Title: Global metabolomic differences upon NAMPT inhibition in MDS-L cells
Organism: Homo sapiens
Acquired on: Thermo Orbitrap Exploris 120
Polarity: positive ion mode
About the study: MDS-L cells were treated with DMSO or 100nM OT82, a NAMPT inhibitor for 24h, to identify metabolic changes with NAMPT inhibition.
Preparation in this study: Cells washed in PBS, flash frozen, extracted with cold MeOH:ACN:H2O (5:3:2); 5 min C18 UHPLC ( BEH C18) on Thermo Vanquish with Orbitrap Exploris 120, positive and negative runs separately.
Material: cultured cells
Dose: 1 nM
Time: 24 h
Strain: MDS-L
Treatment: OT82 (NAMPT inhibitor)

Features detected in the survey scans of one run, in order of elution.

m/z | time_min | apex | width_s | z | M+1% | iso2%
757.203 | 1.81 | 3.7e5 | 2 | - | - | -
475.326 | 1.81 | 5.1e5 | 1 | - | - | -
829.773 | 1.81 | 4.4e5 | 1 | - | - | -
453.344 | 1.81 | 4.4e5 | 1 | - | - | -
114.092 | 1.81 | 4.3e5 | 2 | - | - | -
797.002 | 1.81 | 2.9e5 | 2 | - | - | -
796.948 | 1.82 | 2.7e5 | 2 | - | - | -
893.677 | 1.82 | 2.6e5 | 2 | - | - | -
90.008 | 1.82 | 2.1e5 | 11 | - | - | -
385.220 | 1.82 | 3.3e5 | 2 | - | - | -
100.014 | 1.82 | 2.6e5 | 10 | - | - | -
110.522 | 1.83 | 4.5e5 | 1 | - | - | -
329.160 | 1.83 | 4.4e5 | 18 | - | - | -
119.086 | 1.83 | 4.8e5 | 13 | - | - | -
118.086 | 1.83 | 2.9e5 | 11 | - | - | -
89.008 | 1.83 | 2.7e5 | 18 | - | - | -
73.065 | 1.84 | 2.0e5 | 2 | - | - | -
111.039 | 1.84 | 1.7e5 | 3 | - | - | -
193.084 | 1.84 | 4.4e5 | 2 | - | - | -
110.522 | 1.84 | 3.7e5 | 1 | - | - | -
153.091 | 1.84 | 2.9e5 | 2 | - | - | -
121.065 | 1.84 | 2.2e5 | 5 | - | - | -
194.081 | 1.84 | 2.1e5 | 1 | - | - | -
285.131 | 1.84 | 1.9e5 | 2 | - | - | -
223.130 | 1.84 | 3.1e5 | 1 | - | - | -
183.101 | 1.84 | 1.3e5 | 6 | - | - | -
100.076 | 1.85 | 3.8e5 | 14 | - | - | -
240.181 | 1.85 | 3.6e5 | 1 | - | - | -
94.045 | 1.85 | 3.2e5 | 15 | - | - | -
112.519 | 1.85 | 2.9e5 | 8 | - | - | -
245.137 | 1.85 | 2.7e5 | 2 | - | - | -
169.086 | 1.85 | 1.7e5 | 6 | - | - | -
144.066 | 1.85 | 1.2e5 | 6 | - | - | -
127.039 | 1.85 | 3.4e5 | 8 | - | - | -
209.115 | 1.85 | 2.1e5 | 2 | - | - | -
199.131 | 1.85 | 1.4e5 | 1 | - | - | -
355.064 | 1.86 | 3.4e5 | 2 | - | - | -
321.131 | 1.86 | 1.7e5 | 2 | - | - | -
441.246 | 1.86 | 1.3e5 | 3 | - | - | -
325.126 | 1.86 | 1.2e5 | 3 | - | - | -
